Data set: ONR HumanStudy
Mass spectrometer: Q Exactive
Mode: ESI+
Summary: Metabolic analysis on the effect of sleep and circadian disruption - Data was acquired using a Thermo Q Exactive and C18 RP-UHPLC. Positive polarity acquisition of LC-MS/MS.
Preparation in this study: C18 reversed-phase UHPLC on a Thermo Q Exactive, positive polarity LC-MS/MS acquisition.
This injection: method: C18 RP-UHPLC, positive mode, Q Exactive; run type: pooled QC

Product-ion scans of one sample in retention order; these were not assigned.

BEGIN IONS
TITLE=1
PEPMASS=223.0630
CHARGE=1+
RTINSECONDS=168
72.937 167
90.948 73
113.964 970
131.974 328
141.959 850
149.023 79
155.975 303
156.984 81
159.969 999
176.981 466
177.956 222
178.883 63
182.985 57
194.991 87
199.999 533
200.019 133
200.972 306
201.899 110
END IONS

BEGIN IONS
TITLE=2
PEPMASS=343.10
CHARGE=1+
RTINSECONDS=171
89.060 84
121.968 245
123.965 75
144.983 78
148.979 317
150.976 96
208.983 84
219.868 81
221.865 176
223.862 86
234.865 79
275.067 78
293.073 999
294.079 201
295.072 381
298.875 93
309.183 77
343.101 900
END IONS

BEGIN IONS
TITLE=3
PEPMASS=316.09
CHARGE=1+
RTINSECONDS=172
130.968 35
148.979 193
150.977 40
208.983 73
210.982 40
222.997 21
224.978 42
275.063 117
277.066 61
293.042 47
293.073 999
294.075 206
295.071 498
316.090 246
END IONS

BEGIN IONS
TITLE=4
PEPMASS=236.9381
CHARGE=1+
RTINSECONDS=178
55.935 299
109.959 93
153.948 85
183.912 321
185.998 301
189.881 241
191.879 180
191.974 73
201.923 277
203.938 184
212.897 206
213.923 999
214.006 130
214.895 178
214.923 98
215.012 89
219.934 91
231.936 136
END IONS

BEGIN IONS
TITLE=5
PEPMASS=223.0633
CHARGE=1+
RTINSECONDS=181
72.937 145
90.949 58
113.964 957
131.974 363
137.966 54
141.959 859
149.025 66
155.975 404
156.984 122
159.969 999
174.994 81
176.980 571
177.956 260
194.994 92
200.000 581
200.019 125
200.976 281
201.902 93
END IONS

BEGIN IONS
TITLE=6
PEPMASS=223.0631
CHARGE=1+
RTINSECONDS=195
72.937 177
113.964 999
131.974 365
137.966 67
141.959 896
155.975 369
156.983 101
159.969 979
174.994 72
176.980 546
177.956 243
178.882 71
182.985 62
194.991 105
199.997 651
200.019 123
200.972 301
201.899 115
END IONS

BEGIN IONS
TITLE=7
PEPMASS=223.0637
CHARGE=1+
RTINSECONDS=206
72.937 165
90.948 68
113.964 895
131.974 362
141.959 851
153.959 57
155.975 366
156.984 110
158.974 60
159.969 999
174.995 57
176.981 551
177.956 275
194.991 109
199.997 590
200.019 105
200.976 359
201.898 111
END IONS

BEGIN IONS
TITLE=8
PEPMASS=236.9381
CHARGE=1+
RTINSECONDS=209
55.935 227
109.959 110
153.948 101
171.961 75
172.979 66
183.912 239
185.997 135
189.881 193
191.879 182
201.923 273
203.938 167
212.896 187
213.922 999
214.895 192
214.922 90
219.933 102
231.933 120
236.942 118
END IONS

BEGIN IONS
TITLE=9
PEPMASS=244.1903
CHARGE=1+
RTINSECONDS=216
81.070 92
83.085 88
95.085 77
97.101 58
107.085 68
121.101 61
121.966 76
123.964 42
163.148 168
173.132 45
180.175 306
181.161 61
181.180 48
198.185 53
208.169 54
221.862 69
226.180 999
227.183 202
END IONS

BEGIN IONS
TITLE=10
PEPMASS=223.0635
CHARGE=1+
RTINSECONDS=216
72.937 110
90.948 58
113.964 858
131.974 321
137.964 58
141.959 821
155.975 385
156.984 134
159.969 999
174.995 82
176.981 599
177.956 293
182.986 81
194.992 107
199.997 680
200.019 139
200.975 343
201.899 125
END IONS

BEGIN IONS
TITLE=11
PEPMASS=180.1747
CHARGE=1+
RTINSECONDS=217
56.965 999
70.942 120
84.960 117
97.991 494
111.968 680
112.967 471
116.002 369
116.972 579
129.979 320
130.977 147
139.924 142
139.963 160
139.989 302
140.962 135
157.934 125
157.974 244
158.974 197
174.985 136
END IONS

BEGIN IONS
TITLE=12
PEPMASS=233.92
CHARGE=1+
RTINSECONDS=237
107.960 464
108.961 79
109.959 114
151.863 71
151.950 368
152.953 76
153.949 100
169.874 77
169.960 282
170.963 68
171.959 93
179.107 97
187.883 999
189.881 496
193.930 99
210.899 801
211.944 67
212.897 607
END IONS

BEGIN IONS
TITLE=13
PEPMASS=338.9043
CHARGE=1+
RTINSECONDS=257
84.960 83
86.969 47
118.944 59
121.030 241
149.060 999
164.825 51
166.949 56
219.866 61
248.889 98
274.870 273
275.870 62
276.866 119
292.879 247
293.877 70
294.876 60
297.877 104
298.918 70
315.892 268
END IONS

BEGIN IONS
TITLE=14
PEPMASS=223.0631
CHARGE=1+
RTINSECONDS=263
72.937 128
113.964 999
131.974 359
137.964 124
141.959 798
149.023 75
153.959 91
155.975 719
156.984 206
159.969 957
174.994 159
176.981 598
177.956 478
194.991 138
199.997 787
200.019 156
200.972 638
201.899 117
END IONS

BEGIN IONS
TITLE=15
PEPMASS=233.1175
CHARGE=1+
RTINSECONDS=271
84.961 44
88.022 61
105.963 80
107.960 659
108.961 71
149.955 67
151.862 93
151.950 483
152.953 68
169.874 72
169.960 356
170.963 62
177.057 58
187.883 999
201.930 89
210.899 920
210.954 51
211.904 47
END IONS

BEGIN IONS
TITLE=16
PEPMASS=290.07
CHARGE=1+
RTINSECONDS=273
71.086 76
84.960 94
95.086 77
125.999 70
166.971 82
202.895 64
204.894 73
206.983 392
226.929 71
227.941 177
244.906 65
250.971 999
265.046 181
266.940 91
267.059 919
268.064 85
268.935 94
269.058 373
END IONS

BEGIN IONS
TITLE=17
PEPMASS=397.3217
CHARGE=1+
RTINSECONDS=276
57.071 79
59.001 46
69.045 116
147.066 75
241.226 58
379.314 999
380.316 503
397.326 454
END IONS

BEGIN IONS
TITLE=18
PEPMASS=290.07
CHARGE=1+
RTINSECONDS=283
81.070 70
125.998 98
150.994 67
163.019 84
166.971 81
202.896 102
206.981 317
227.940 143
244.906 89
245.951 66
250.971 790
265.044 135
266.940 64
267.059 999
267.891 73
268.062 138
268.935 100
269.057 373
END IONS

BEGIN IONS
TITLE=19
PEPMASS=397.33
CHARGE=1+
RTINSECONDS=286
57.071 43
69.045 98
71.086 36
78.979 24
85.102 41
89.060 41
92.883 31
105.045 26
111.046 34
129.056 32
133.087 31
147.068 30
271.126 31
379.313 999
380.323 377
381.318 42
397.324 321
END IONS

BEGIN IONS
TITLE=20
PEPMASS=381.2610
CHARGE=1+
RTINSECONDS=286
124.879 8
129.049 12
145.044 14
171.063 383
172.068 29
173.081 60
335.870 10
381.261 999
END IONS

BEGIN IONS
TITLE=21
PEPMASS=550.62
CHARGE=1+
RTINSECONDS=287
55.070 365
89.060 999
133.087 625
273.989 474
400.020 590
END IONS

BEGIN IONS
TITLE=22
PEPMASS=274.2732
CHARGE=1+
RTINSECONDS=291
84.961 62
88.076 62
99.987 149
117.998 118
148.977 103
201.901 54
202.894 441
206.982 60
210.950 117
211.928 198
211.984 94
228.909 380
228.964 58
229.937 91
229.998 61
251.925 403
252.920 928
274.273 999
END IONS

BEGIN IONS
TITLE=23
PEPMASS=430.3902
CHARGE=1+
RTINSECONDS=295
57.071 45
70.076 20
71.086 25
81.070 34
87.045 32
89.060 176
95.086 41
109.102 30
133.087 84
134.073 24
152.896 20
161.838 25
311.293 999
312.297 311
370.717 27
416.148 30
430.390 270
END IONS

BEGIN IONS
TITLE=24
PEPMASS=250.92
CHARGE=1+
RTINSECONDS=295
83.049 72
111.045 33
121.028 306
136.052 119
149.060 455
150.063 58
164.083 999
165.086 132
203.938 46
204.892 321
205.987 79
206.130 36
206.890 52
208.944 49
226.954 69
227.908 238
229.003 42
229.908 37
END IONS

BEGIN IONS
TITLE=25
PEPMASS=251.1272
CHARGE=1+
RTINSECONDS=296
83.049 69
111.044 39
121.028 295
121.966 43
125.972 33
135.080 45
136.052 141
149.060 440
150.063 54
164.083 999
165.086 134
204.892 303
205.988 79
206.131 42
206.891 84
227.907 185
229.007 45
229.908 51
END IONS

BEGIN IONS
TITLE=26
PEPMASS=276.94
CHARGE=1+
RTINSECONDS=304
55.935 76
57.071 51
99.988 49
149.023 435
183.912 114
201.923 95
203.941 49
204.892 144
213.923 999
214.927 54
230.907 118
231.933 190
235.169 80
236.938 196
252.921 83
253.923 140
254.923 238
254.952 52
END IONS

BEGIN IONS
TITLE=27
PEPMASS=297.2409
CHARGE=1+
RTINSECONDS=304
57.070 589
67.055 486
69.071 518
71.086 430
81.071 876
83.085 590
93.070 297
95.085 999
97.101 436
107.085 387
109.101 501
121.101 542
123.117 271
135.117 401
183.138 586
233.226 258
251.241 334
279.236 309
END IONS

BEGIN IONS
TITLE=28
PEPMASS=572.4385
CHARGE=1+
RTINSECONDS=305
57.070 269
71.086 347
73.066 56
83.086 78
85.101 370
87.044 105
89.060 999
90.064 50
99.118 26
117.092 65
133.086 551
134.090 25
141.165 21
177.112 157
229.219 44
273.246 25
283.267 50
447.351 35
END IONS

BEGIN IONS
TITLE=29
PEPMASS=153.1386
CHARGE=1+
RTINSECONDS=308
71.940 46
88.004 188
89.002 316
90.001 54
97.009 115
98.007 206
100.014 99
101.011 116
109.959 67
111.020 42
112.018 94
112.967 47
113.964 69
115.964 45
117.959 67
135.970 40
140.976 41
153.139 999
END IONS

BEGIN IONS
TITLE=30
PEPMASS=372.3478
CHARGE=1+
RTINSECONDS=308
57.071 83
67.055 34
69.071 63
71.086 81
81.071 84
83.086 107
88.076 241
95.086 74
97.102 82
106.087 34
109.102 73
135.118 34
283.233 54
283.262 999
284.266 226
311.294 56
326.339 100
372.347 403
END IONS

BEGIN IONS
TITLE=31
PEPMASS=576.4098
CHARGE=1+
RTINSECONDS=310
57.070 279
73.029 102
87.045 127
89.060 999
95.086 42
102.069 31
121.066 167
124.082 41
131.071 35
133.086 586
165.093 105
177.114 105
233.193 118
277.215 173
278.222 29
447.268 31
447.350 94
559.388 38
END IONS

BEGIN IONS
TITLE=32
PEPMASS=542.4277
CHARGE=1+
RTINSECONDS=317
57.070 243
59.050 34
71.086 227
73.065 61
85.101 181
87.044 64
89.060 999
90.064 42
97.102 43
99.117 42
117.092 50
133.086 464
134.091 38
177.112 149
243.232 55
371.234 44
447.356 51
525.413 42
END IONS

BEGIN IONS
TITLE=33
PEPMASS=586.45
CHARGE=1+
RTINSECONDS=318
57.070 227
59.050 43
71.086 192
73.029 55
73.065 81
83.086 49
85.102 113
87.044 152
89.060 999
90.064 47
95.086 42
117.092 69
133.086 504
177.114 150
177.130 110
207.104 66
283.262 290
447.355 65
END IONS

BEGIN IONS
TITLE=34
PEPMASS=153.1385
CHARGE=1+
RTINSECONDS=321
68.943 31
79.996 18
88.004 160
89.002 270
90.001 42
97.009 80
98.007 150
99.006 23
100.014 80
101.011 92
111.020 50
112.018 78
115.964 36
117.959 54
133.975 19
135.970 32
140.976 30
153.139 999
END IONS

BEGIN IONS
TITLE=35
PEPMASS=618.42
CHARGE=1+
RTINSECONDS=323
57.070 162
71.086 291
73.029 999
81.070 30
85.101 208
87.044 150
89.060 541
119.086 28
121.065 146
133.086 339
147.082 86
165.091 137
177.114 82
205.108 47
247.205 129
283.267 57
291.231 145
447.351 47
END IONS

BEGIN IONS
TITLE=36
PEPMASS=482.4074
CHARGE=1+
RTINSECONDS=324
57.070 261
59.049 77
71.086 270
73.065 48
83.086 44
85.101 202
87.045 42
89.060 999
90.064 46
97.102 43
101.061 50
133.086 495
177.112 151
283.174 160
443.252 68
447.357 49
465.379 79
466.392 44
END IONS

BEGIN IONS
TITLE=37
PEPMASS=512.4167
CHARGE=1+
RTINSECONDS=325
57.070 270
59.050 42
69.070 53
71.086 230
73.065 58
83.086 50
85.101 189
87.044 55
89.060 999
90.064 39
97.102 47
117.092 39
133.086 504
177.112 127
257.251 39
327.201 54
447.348 68
495.387 55
END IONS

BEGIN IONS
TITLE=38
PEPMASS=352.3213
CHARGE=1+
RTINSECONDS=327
57.070 310
67.054 434
69.070 280
71.086 258
81.070 894
83.086 346
89.060 264
95.085 999
97.101 222
109.101 661
121.101 214
123.117 351
135.117 168
137.133 178
317.283 181
335.294 946
336.297 285
352.327 185
END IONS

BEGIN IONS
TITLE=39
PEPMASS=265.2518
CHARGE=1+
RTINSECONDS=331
55.055 349
57.070 487
67.054 367
69.070 823
81.070 850
83.086 882
85.028 320
95.085 999
97.101 637
98.984 830
107.086 318
109.101 651
111.117 353
121.101 441
135.117 508
149.132 340
247.242 414
265.251 995
END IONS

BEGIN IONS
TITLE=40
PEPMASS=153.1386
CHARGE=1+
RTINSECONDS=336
88.004 30
89.002 57
90.000 8
97.009 22
98.007 37
100.014 17
101.011 15
111.020 9
112.018 18
113.016 5
115.964 6
117.960 11
133.975 5
135.970 6
140.976 6
153.138 999
END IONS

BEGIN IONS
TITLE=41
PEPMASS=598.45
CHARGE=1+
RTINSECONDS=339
57.070 303
59.050 120
69.070 78
71.086 354
73.029 243
73.066 86
83.085 85
85.101 199
87.044 127
89.060 999
95.085 77
97.102 75
109.102 65
117.091 88
133.086 479
177.112 140
311.298 65
447.354 71
END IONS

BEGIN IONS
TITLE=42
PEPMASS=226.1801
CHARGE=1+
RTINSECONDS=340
67.054 355
69.070 203
81.070 794
83.085 344
93.070 324
95.085 999
97.101 214
107.085 428
109.101 368
121.101 209
131.086 277
147.117 167
149.132 185
161.969 214
163.148 236
173.132 641
175.148 306
226.180 320
END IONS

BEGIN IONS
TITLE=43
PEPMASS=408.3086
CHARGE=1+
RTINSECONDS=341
81.019 999
89.060 117
94.026 367
108.042 85
122.058 65
136.073 92
150.089 110
164.104 131
178.120 134
192.136 84
195.123 54
206.152 103
221.174 100
236.162 87
250.177 513
251.181 78
266.172 95
361.327 101
END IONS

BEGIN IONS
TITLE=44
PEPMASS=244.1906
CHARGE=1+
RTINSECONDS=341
55.055 185
57.070 132
67.054 198
69.070 268
81.070 568
83.086 592
93.070 222
95.085 403
97.101 591
107.086 377
111.080 148
121.101 368
163.148 902
164.152 137
180.175 280
181.159 699
226.180 999
227.186 165
END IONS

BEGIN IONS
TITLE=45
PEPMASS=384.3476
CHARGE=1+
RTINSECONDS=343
57.070 273
69.070 324
71.086 194
81.070 232
83.086 393
85.101 138
95.085 266
97.101 414
109.101 172
111.117 187
114.091 141
121.101 169
135.117 180
149.132 142
303.303 218
321.314 316
338.341 999
339.344 309
END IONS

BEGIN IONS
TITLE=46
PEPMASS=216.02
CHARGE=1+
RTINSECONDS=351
80.948 75
90.977 31
148.977 60
150.975 28
160.977 32
162.992 58
164.991 33
174.993 26
193.003 999
194.006 61
195.001 339
216.019 121
END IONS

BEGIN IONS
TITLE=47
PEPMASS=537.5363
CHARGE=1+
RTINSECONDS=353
57.070 50
71.086 62
91.057 106
149.045 49
167.055 130
223.063 874
224.064 146
225.043 511
226.047 92
227.022 96
281.050 94
281.294 303
282.249 51
282.277 999
283.281 222
299.061 988
299.304 212
300.061 236
END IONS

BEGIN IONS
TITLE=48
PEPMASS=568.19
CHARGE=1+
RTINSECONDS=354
73.047 333
91.057 679
149.045 119
167.055 319
223.063 387
225.042 214
237.079 978
238.079 191
281.050 115
285.008 355
299.060 999
300.061 296
301.058 103
355.069 586
356.070 215
357.067 107
359.028 103
371.101 200
END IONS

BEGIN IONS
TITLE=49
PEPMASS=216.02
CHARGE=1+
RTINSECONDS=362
80.948 169
90.976 42
148.977 77
150.975 31
160.977 37
162.993 78
164.991 49
192.955 31
193.003 999
194.005 49
195.001 342
216.019 127
END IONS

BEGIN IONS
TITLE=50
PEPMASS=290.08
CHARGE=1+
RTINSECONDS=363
57.071 49
71.086 43
85.101 41
89.060 125
121.967 42
125.999 103
139.924 39
150.994 76
151.098 30
151.124 38
163.020 95
166.971 80
222.003 41
224.000 29
265.042 213
267.058 999
268.061 143
269.056 334
END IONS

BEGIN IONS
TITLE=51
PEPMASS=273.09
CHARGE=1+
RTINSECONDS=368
80.948 17
118.973 65
150.105 81
193.006 25
228.888 41
228.909 777
233.079 20
251.925 481
273.094 999
END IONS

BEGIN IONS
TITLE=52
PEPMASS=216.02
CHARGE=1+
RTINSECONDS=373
80.948 162
90.977 49
107.967 23
148.977 76
150.975 29
160.977 42
162.992 80
164.991 33
174.993 21
192.956 26
193.003 999
194.005 62
195.001 312
216.019 139
END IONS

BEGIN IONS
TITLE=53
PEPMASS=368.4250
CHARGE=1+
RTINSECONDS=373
57.070 36
60.081 37
71.086 24
86.097 28
90.977 19
95.086 22
324.271 29
324.290 37
324.325 805
325.329 138
345.961 36
368.426 999
END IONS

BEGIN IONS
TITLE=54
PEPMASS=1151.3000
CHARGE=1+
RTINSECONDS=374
73.047 262
91.057 999
93.055 101
167.055 184
225.044 64
285.008 185
286.014 130
287.007 177
299.060 235
300.066 130
301.058 188
355.069 243
356.071 205
357.067 294
358.074 140
359.033 102
360.034 122
361.033 141
END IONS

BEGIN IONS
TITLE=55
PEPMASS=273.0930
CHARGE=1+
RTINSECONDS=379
118.973 53
150.104 80
193.006 22
228.888 58
228.909 999
251.925 714
256.265 21
273.094 961
END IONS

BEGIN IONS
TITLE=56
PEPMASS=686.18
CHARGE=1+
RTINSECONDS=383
73.047 238
91.057 902
223.063 699
224.064 134
225.042 519
285.009 425
286.009 103
297.081 151
299.060 999
300.061 323
301.057 108
355.069 929
356.070 345
357.068 126
359.028 179
371.101 214
373.088 104
429.088 121
END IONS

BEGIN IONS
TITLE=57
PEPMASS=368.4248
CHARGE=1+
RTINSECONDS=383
57.071 21
60.081 49
71.086 17
90.977 11
324.289 20
324.325 413
325.328 63
345.965 19
368.425 999
END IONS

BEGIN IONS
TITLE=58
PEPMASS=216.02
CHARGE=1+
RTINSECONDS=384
80.948 116
90.976 39
107.967 24
148.977 70
150.975 21
160.977 30
162.992 66
164.991 35
174.992 24
192.955 35
193.004 999
194.006 49
195.001 324
216.019 127
END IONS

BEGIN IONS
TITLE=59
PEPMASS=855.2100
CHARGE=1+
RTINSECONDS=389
73.047 340
91.057 999
93.054 199
167.055 227
223.067 126
285.014 172
286.009 134
287.006 281
299.066 183
300.061 142
301.058 263
355.069 213
356.070 265
357.068 515
358.067 301
359.073 209
361.025 272
362.027 126
END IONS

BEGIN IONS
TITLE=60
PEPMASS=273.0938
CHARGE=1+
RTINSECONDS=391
118.973 61
150.102 90
210.900 21
216.022 24
228.887 47
228.909 999
233.078 24
251.925 639
273.094 901
END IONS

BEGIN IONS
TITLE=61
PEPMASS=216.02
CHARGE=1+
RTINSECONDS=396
80.948 117
90.976 37
148.977 81
150.975 33
160.977 42
162.992 70
164.991 35
192.955 34
193.003 999
194.005 58
195.001 306
216.019 126
END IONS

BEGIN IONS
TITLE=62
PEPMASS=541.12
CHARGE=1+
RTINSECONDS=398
73.047 112
91.057 315
93.054 108
149.045 114
151.044 97
167.055 359
168.058 163
169.055 314
241.096 82
299.060 159
300.061 250
301.058 867
302.059 546
303.056 524
304.057 134
348.971 98
419.033 131
541.121 999
END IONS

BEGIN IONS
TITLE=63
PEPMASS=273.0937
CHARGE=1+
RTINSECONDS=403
118.972 67
150.103 73
228.888 48
228.909 999
251.900 36
251.925 656
273.094 817
END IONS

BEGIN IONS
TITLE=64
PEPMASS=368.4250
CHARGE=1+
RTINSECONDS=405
57.071 21
60.081 56
71.086 13
85.102 15
86.097 17
90.977 20
95.086 14
107.967 11
295.937 17
324.289 24
324.325 488
325.329 73
345.960 26
368.425 999
END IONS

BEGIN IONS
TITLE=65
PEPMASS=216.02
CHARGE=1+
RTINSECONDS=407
80.948 147
90.977 49
107.967 25
148.977 74
150.975 27
160.977 35
162.992 80
164.991 36
174.992 22
192.955 25
193.003 999
194.006 62
195.001 341
216.019 124
END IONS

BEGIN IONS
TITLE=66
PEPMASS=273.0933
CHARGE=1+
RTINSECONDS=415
118.972 66
150.102 77
228.888 50
228.909 999
251.925 668
273.094 791
END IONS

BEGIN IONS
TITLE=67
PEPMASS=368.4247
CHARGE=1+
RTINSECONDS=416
57.071 22
60.081 56
71.086 27
80.949 20
85.102 22
90.977 21
95.086 22
107.967 14
295.937 30
324.289 31
324.325 635
325.329 104
345.961 56
368.425 999
END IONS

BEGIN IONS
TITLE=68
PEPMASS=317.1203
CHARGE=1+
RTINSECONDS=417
80.949 102
82.946 26
90.977 93
113.061 45
148.979 43
150.977 38
181.951 47
184.964 29
210.981 29
270.919 73
277.066 28
293.077 56
294.079 54
294.955 29
295.077 256
301.182 32
317.120 999
END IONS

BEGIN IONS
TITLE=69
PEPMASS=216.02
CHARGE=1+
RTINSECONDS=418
80.948 166
90.977 47
107.967 22
148.977 60
150.975 24
160.977 28
162.993 64
164.991 38
193.003 999
194.005 46
195.001 313
216.019 133
END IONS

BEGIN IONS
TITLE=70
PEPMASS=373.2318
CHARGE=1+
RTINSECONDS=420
59.050 46
62.982 52
63.042 31
64.978 37
74.090 29
89.060 44
90.977 890
103.076 33
121.967 38
158.966 45
170.966 81
221.943 34
283.266 73
284.272 37
327.226 999
328.236 186
354.942 37
END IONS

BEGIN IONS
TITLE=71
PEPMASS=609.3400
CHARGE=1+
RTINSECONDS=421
57.071 60
90.977 32
91.057 130
135.003 154
239.098 78
255.231 158
270.980 55
282.283 138
283.233 48
283.262 999
285.013 55
299.066 61
310.309 153
311.293 149
326.309 29
355.069 107
565.575 57
609.336 327
END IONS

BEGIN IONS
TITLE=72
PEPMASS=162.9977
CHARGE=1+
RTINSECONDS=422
54.034 39
62.930 24
62.982 295
64.928 28
90.977 25
120.103 39
121.967 72
122.072 104
123.080 33
123.966 93
136.089 29
138.993 999
139.978 69
139.989 86
139.998 37
140.083 31
140.991 972
162.999 50
END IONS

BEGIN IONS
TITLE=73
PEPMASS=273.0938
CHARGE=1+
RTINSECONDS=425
118.971 79
150.102 73
193.006 36
216.021 30
228.888 49
228.909 999
233.078 28
251.925 669
273.094 795
END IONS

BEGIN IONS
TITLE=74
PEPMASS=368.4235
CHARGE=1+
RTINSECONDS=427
57.071 26
60.081 55
71.086 21
90.976 36
107.968 22
295.938 30
324.289 35
324.325 701
325.334 86
345.961 44
368.425 999
END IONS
